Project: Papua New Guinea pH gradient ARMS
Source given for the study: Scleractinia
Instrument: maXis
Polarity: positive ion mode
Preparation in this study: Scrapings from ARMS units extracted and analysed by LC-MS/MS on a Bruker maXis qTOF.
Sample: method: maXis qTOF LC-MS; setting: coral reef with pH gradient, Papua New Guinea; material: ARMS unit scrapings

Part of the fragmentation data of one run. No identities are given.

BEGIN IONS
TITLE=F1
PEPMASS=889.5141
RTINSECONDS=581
226.949 48
362.915 19
362.939 16
381.289 14
467.541 30
731.182 13
821.511 100
822.521 40
822.637 13
823.520 20
END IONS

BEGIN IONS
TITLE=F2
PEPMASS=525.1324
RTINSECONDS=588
114.980 15
225.090 100
226.096 29
227.085 17
258.066 13
290.042 11
292.037 11
302.101 11
349.073 11
523.260 11
END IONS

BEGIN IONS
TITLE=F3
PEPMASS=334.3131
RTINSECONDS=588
96.041 31
109.095 31
110.058 38
122.058 39
128.954 35
130.966 30
250.211 30
306.310 100
317.187 29
317.303 29
END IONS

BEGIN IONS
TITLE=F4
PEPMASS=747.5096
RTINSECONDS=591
197.965 15
200.951 69
226.951 29
336.928 61
362.927 31
404.914 14
430.917 16
447.913 14
514.886 14
747.507 100
END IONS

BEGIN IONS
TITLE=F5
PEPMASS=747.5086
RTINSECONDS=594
158.962 25
200.950 46
226.946 20
336.930 56
404.917 33
405.929 20
472.909 23
493.271 20
495.293 25
747.502 100
END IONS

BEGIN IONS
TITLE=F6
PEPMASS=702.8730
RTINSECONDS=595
149.095 4
158.961 21
226.949 100
227.953 9
228.955 7
252.966 4
294.938 28
352.892 4
362.924 32
430.906 19
END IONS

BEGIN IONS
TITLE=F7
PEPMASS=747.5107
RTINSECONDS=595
158.961 89
200.947 79
226.951 83
336.922 99
362.917 57
404.911 98
430.910 46
472.900 100
519.290 51
541.882 36
END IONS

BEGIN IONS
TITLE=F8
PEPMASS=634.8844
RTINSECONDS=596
129.986 3
158.961 20
226.949 100
227.946 3
228.960 3
294.938 12
362.921 8
413.339 3
445.417 3
633.157 3
END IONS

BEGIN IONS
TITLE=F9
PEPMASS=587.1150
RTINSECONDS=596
142.934 16
200.947 22
209.112 36
224.136 100
225.142 29
226.947 31
288.085 37
584.464 54
584.508 19
585.468 41
END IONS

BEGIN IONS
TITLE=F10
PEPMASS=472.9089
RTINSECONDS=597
158.965 22
200.950 100
226.948 26
265.959 16
269.028 13
273.111 11
336.924 13
337.913 11
441.256 12
471.278 12
END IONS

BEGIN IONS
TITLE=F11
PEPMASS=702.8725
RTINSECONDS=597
158.962 13
200.955 4
226.949 100
228.958 3
294.936 8
362.926 27
380.942 3
420.295 3
430.912 10
434.894 3
END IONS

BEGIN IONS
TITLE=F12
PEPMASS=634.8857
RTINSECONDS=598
129.985 8
158.961 20
164.920 7
226.950 100
227.956 12
294.936 8
296.153 5
362.921 15
429.315 7
455.318 4
END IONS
